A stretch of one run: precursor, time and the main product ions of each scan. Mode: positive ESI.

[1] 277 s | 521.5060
[103.072,0.55];[117.091,1.00];[147.099,0.73];[158.098,0.26];[175.097,0.28];[177.111,0.60];[181.084,0.42];[209.140,0.35];[248.069,0.30];[281.064,0.24]
[326.202,0.25];[354.808,0.32];[395.990,0.23];[435.831,0.24];[449.819,0.27];[474.255,0.25];[475.251,0.24];[498.496,0.31];[503.223,0.24];[507.485,0.45]
[507.514,0.45];[519.289,0.26]

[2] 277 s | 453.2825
[87.062,0.53];[89.057,0.61];[117.089,1.00];[133.093,0.78];[148.100,0.70];[161.111,0.94];[162.121,0.83];[177.110,0.84];[180.107,0.47];[232.159,0.47]
[242.054,0.68];[247.022,0.50];[292.152,0.48];[319.147,0.51];[341.213,0.55];[343.207,0.58];[362.812,0.55];[374.838,0.59];[388.234,0.48];[433.019,0.58]
[443.234,0.52];[451.254,0.77]

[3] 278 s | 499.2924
[103.075,0.25];[117.091,0.15];[133.084,0.08];[147.105,0.07];[177.114,0.07];[185.075,0.04];[221.137,0.04];[275.165,0.04];[300.123,0.05];[304.192,0.05]
[311.205,0.05];[311.820,0.05];[363.801,0.04];[369.366,0.04];[374.338,0.05];[376.188,0.04];[439.345,0.04];[454.036,0.04];[459.816,0.04];[496.285,0.13]
[496.794,0.07];[499.296,1.00]

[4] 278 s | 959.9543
[109.065,0.21];[167.066,0.37];[174.075,0.22];[262.213,0.27];[275.161,0.21];[295.183,0.24];[313.103,0.19];[343.294,0.24];[364.181,0.27];[365.263,0.22]
[401.126,0.27];[408.742,0.21];[468.163,0.21];[544.218,0.22];[683.265,0.26];[848.084,0.20];[852.647,0.23];[871.472,0.22];[941.508,0.22];[956.835,0.21]
[958.012,0.23];[959.964,1.00]

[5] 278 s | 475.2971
[89.059,0.16];[103.076,1.00];[117.091,0.33];[121.082,0.14];[131.072,0.14];[133.085,0.44];[135.103,0.20];[145.017,0.15];[147.099,0.62];[158.069,0.14]
[161.148,0.14];[180.102,0.34];[199.168,0.15];[202.108,0.15];[202.951,0.15];[255.170,0.16];[386.253,0.16];[399.855,0.20];[434.970,0.14];[447.858,0.14]
[464.451,0.18];[475.299,0.37]

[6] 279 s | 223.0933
[149.023,0.66];[150.027,0.13];[159.975,0.05];[167.039,0.04];[177.021,0.03];[177.053,1.00];[178.055,0.06];[179.015,0.02];[188.994,0.05];[200.975,0.04]
[206.970,0.04]

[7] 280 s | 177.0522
[140.959,0.56];[149.024,1.00];[158.097,0.31];[167.032,0.24];[177.053,0.08]

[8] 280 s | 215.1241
[105.054,1.00];[123.067,0.07];[157.075,0.05];[163.000,0.08];[172.968,0.13];[174.966,0.02];[198.952,0.16];[198.974,0.14];[215.121,0.13]

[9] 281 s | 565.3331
[89.060,0.07];[103.074,0.07];[117.090,0.08];[132.086,0.03];[133.084,0.03];[147.103,0.04];[161.116,0.04];[177.113,0.07];[191.127,0.03];[237.107,0.02]
[303.120,0.02];[311.221,0.03];[337.227,0.03];[347.191,0.03];[385.883,0.02];[405.247,0.02];[405.672,0.02];[549.308,0.02];[562.335,0.06];[562.858,0.15]
[563.378,0.05];[565.335,1.00]

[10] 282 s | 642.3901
[103.075,1.00];[117.091,0.46];[131.111,0.25];[133.084,0.38];[147.101,0.57];[148.103,0.25];[159.096,0.10];[161.115,0.22];[177.109,0.15];[191.122,0.12]
[276.179,0.13];[287.155,0.11];[324.113,0.11];[337.224,0.11];[385.783,0.11];[403.243,0.17];[421.234,0.14];[453.752,0.11];[595.337,0.23];[612.644,0.14]
[639.400,0.11];[640.855,0.16]

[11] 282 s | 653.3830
[103.075,0.15];[117.088,0.07];[121.081,0.03];[133.085,0.06];[147.101,0.07];[173.098,0.03];[177.116,0.03];[178.115,0.03];[190.094,0.03];[202.117,0.03]
[221.138,0.05];[235.150,0.04];[273.135,0.03];[293.118,0.03];[303.188,0.04];[355.231,0.04];[455.270,0.04];[468.478,0.03];[650.388,0.08];[650.909,0.12]
[651.418,0.11];[653.391,1.00]

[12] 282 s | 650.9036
[103.075,0.56];[117.091,0.54];[119.097,0.11];[133.089,0.19];[147.097,0.31];[177.112,0.38];[178.114,0.11];[180.109,0.12];[191.120,0.13];[195.108,0.12]
[205.147,0.11];[209.144,0.11];[233.125,0.12];[234.144,0.15];[361.179,0.11];[364.205,0.11];[367.746,0.14];[449.774,0.13];[467.829,0.12];[507.277,0.18]
[648.404,0.11];[650.910,1.00]

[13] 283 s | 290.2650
[163.161,0.02];[199.976,0.08];[202.103,0.10];[210.215,0.07];[212.244,0.06];[212.919,0.09];[221.070,0.11];[226.249,0.06];[229.092,0.08];[230.937,0.08]
[242.241,0.27];[248.991,0.06];[253.933,0.14];[254.251,0.27];[264.198,0.05];[268.946,0.06];[273.100,0.06];[288.290,0.14];[290.269,1.00]

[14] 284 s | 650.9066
[87.047,0.30];[103.073,0.82];[117.100,0.30];[147.099,0.31];[149.097,0.32];[177.113,1.00];[191.128,0.28];[239.148,0.26];[256.053,0.26];[315.177,0.39]
[391.235,0.26];[431.339,0.34];[458.857,0.28];[473.857,0.27];[488.801,0.39];[536.938,0.29];[565.809,0.35];[579.161,0.29];[648.609,0.33];[648.876,0.30]
[649.319,0.27];[650.915,0.61]

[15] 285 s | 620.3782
[156.077,0.58];[175.125,0.54];[177.118,1.00];[193.088,0.60];[222.157,0.60];[243.137,0.53];[285.140,0.68];[291.158,0.63];[297.187,0.67];[311.211,0.58]
[317.191,0.64];[329.951,0.53];[338.908,0.57];[391.199,0.64];[393.963,0.76];[456.345,0.87];[475.235,0.68];[539.991,0.57];[542.297,0.79];[575.665,0.55]
[602.316,0.68];[618.340,0.62]

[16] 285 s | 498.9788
[87.041,0.36];[103.072,1.00];[117.090,0.42];[133.084,0.56];[147.103,0.98];[151.080,0.30];[175.990,0.26];[190.119,0.27];[235.160,0.35];[253.147,0.32]
[279.176,0.34];[306.188,0.28];[349.191,0.27];[367.877,0.27];[380.984,0.30];[388.072,0.32];[428.281,0.26];[467.240,0.28];[479.116,0.25];[479.342,0.35]
[489.229,0.26];[489.567,0.27]

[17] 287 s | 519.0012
[117.090,0.16];[166.090,0.17];[166.100,0.17];[179.123,0.13];[271.928,0.14];[351.359,0.17];[355.201,0.15];[386.890,0.16];[404.991,0.17];[413.919,0.17]
[434.794,0.13];[451.495,0.16];[493.305,0.17];[498.495,0.30];[498.661,0.19];[507.437,0.14];[507.504,1.00];[508.000,0.55];[516.505,0.13];[516.625,0.41]
[516.958,0.17];[517.296,0.52]

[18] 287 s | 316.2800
[197.189,0.07];[197.213,0.02];[214.216,0.07];[250.253,0.16];[251.253,0.03];[260.238,0.03];[262.257,0.04];[263.244,0.02];[278.248,0.07];[280.262,1.00]
[281.265,0.16];[298.273,0.25];[299.280,0.03];[316.283,0.18]

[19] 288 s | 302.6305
[95.090,0.48];[105.070,0.41];[107.067,0.41];[109.102,0.30];[170.994,0.42];[175.911,0.66];[189.001,0.57];[195.014,0.35];[201.007,0.49];[201.096,0.37]
[214.877,0.46];[219.019,0.29];[238.032,0.30];[242.916,0.42];[261.039,0.44];[262.044,0.48];[271.158,0.62];[273.129,0.58];[282.119,0.93];[282.913,0.29]
[291.128,1.00];[301.092,0.38]

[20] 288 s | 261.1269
[150.099,0.08];[157.922,0.11];[195.908,0.04];[207.053,0.07];[231.950,0.08];[261.130,1.00]

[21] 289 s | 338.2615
[144.999,0.76];[275.846,0.17];[277.081,0.94];[290.908,0.47];[292.927,0.75];[295.249,0.97];[298.277,0.76];[300.188,0.40];[305.991,1.00];[308.912,0.66]
[310.895,0.36];[322.241,0.65];[330.993,0.16]

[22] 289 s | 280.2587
[90.979,0.12];[99.045,0.09];[140.141,0.13];[167.040,0.10];[181.038,0.13];[184.206,0.10];[203.149,0.11];[233.153,0.10];[241.939,0.07];[248.238,0.11]
[251.911,0.12];[260.918,0.12];[262.912,0.10];[269.914,0.09];[280.260,1.00]

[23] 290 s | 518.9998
[87.081,0.46];[103.076,0.89];[104.078,0.38];[117.091,0.38];[121.069,0.58];[147.103,0.52];[161.118,0.47];[247.146,0.40];[249.155,0.43];[302.848,0.43]
[327.689,0.37];[355.129,0.42];[408.760,0.39];[435.970,0.40];[483.816,0.42];[498.495,0.43];[507.487,1.00];[507.958,0.39];[507.998,0.45];[516.505,0.40]
[517.265,0.68];[517.320,0.55]

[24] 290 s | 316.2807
[95.084,0.09];[111.111,0.07];[197.189,0.20];[198.205,0.04];[214.213,0.04];[235.248,0.05];[250.251,0.16];[251.245,0.12];[259.090,0.04];[260.204,0.05]
[260.232,0.07];[262.254,0.12];[278.244,0.25];[280.266,1.00];[281.265,0.23];[281.894,0.06];[296.927,0.04];[298.271,0.23];[299.051,0.06];[299.274,0.08]
[300.272,0.05];[307.024,0.05]

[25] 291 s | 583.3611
[89.059,0.12];[101.063,0.09];[103.075,1.00];[109.075,0.09];[117.090,0.78];[131.104,0.12];[133.085,0.24];[147.099,0.59];[161.117,0.22];[162.113,0.09]
[175.126,0.10];[177.112,0.16];[191.127,0.13];[205.140,0.20];[228.146,0.11];[235.146,0.12];[275.155,0.14];[283.169,0.14];[354.826,0.09];[519.315,0.09]
[580.998,0.09];[581.306,0.19]

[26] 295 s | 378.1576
[157.082,0.05];[159.071,0.06];[175.970,0.06];[236.087,0.05];[240.106,0.05];[240.231,0.06];[259.153,0.04];[265.140,0.04];[270.915,0.08];[282.134,0.04]
[290.893,0.05];[296.987,0.05];[299.912,0.07];[324.337,0.06];[328.885,0.04];[329.882,0.06];[332.895,0.04];[359.880,0.04];[360.152,0.17];[361.153,0.10]
[361.204,0.04];[378.160,1.00]

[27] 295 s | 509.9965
[89.057,0.17];[125.097,0.14];[133.086,0.81];[150.986,0.15];[161.116,0.32];[266.988,0.13];[285.161,0.14];[355.114,0.14];[359.692,0.13];[363.956,0.17]
[378.166,0.17];[403.922,0.14];[421.270,0.12];[429.352,0.13];[450.969,0.12];[489.945,0.22];[498.484,0.26];[498.516,0.30];[505.303,0.14];[507.288,0.31]
[507.492,1.00];[508.379,0.13]

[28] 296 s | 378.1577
[121.060,0.07];[221.117,0.07];[227.200,0.11];[240.234,0.13];[241.234,0.09];[243.082,0.11];[258.062,0.07];[265.051,0.07];[282.913,0.12];[282.954,0.11]
[290.905,0.09];[300.857,0.11];[307.039,0.12];[313.189,0.08];[321.140,0.07];[341.197,0.09];[360.146,0.32];[360.876,0.15];[362.215,0.13];[367.949,0.12]
[368.874,0.13];[378.156,1.00]

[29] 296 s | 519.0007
[103.073,0.73];[117.089,0.28];[118.094,0.25];[177.111,0.36];[182.111,0.26];[262.155,0.28];[294.316,0.50];[307.903,0.22];[324.656,0.26];[327.170,0.22]
[329.180,0.26];[334.110,0.29];[339.778,0.24];[349.191,0.24];[451.499,0.22];[459.783,0.28];[472.532,0.22];[489.511,0.25];[498.481,0.90];[507.493,1.00]
[508.006,0.39];[517.330,0.43]

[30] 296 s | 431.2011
[89.060,0.18];[123.044,0.14];[133.065,1.00];[151.073,0.11];[202.102,0.11];[229.289,0.12];[254.210,0.10];[257.042,0.11];[277.095,0.10];[279.122,0.14]
[287.120,0.12];[297.129,0.48];[307.323,0.12];[311.050,0.13];[314.848,0.17];[320.138,0.16];[368.169,0.11];[378.161,0.28];[394.047,0.15];[421.148,0.14]
[429.251,0.14];[429.281,0.16]

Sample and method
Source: Homo sapiens
Instrument: maXis
Study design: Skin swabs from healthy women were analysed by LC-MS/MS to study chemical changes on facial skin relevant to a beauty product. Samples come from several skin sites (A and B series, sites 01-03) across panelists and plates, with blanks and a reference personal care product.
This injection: extract: ethanol-water 1:1; material: facial skin swab; method: C18 reverse phase, ESI positive, maXis; clinical group: healthy
Project: Shiseido skin samples
